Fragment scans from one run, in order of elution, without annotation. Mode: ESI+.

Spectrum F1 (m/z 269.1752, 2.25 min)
m/z	Relative intensity
81.0702	790
84.0810	586
93.0700	527
95.0857	465
105.0700	592
107.0856	455
133.1013	455
135.0807	469
179.1067	478
191.1434	435
193.1221	412
233.1540	865
251.1646	500
269.1745	999

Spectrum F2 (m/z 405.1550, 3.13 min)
m/z	Relative intensity
81.0701	880
86.0966	802
93.0700	583
95.0493	892
95.0857	942
107.0856	679
109.0650	918
109.1014	934
121.1014	670
123.1170	805
135.0806	913
167.0704	730
335.2223	617
357.1338	999

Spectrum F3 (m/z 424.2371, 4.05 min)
m/z	Relative intensity
67.0546	646
81.0701	963
93.0700	831
95.0856	999
107.0856	689
109.1013	804
125.0962	705
133.1013	637
147.1170	863
275.0950	685
293.2115	602
355.2635	715
373.2741	679
405.2640	951

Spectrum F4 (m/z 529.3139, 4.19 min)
m/z	Relative intensity
81.0701	133
89.0598	128
93.0700	97
95.0857	104
105.0701	112
109.1013	87
121.1012	85
125.0963	88
133.1014	97
135.1170	84
159.1174	78
165.0912	111
195.0993	98
529.3140	999

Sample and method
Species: Mus musculus
Acquired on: Q Exactive
Run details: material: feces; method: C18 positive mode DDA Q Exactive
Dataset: Maternal Infant Mouse Antibiotics
Tags: antibiotics, milk
Accession: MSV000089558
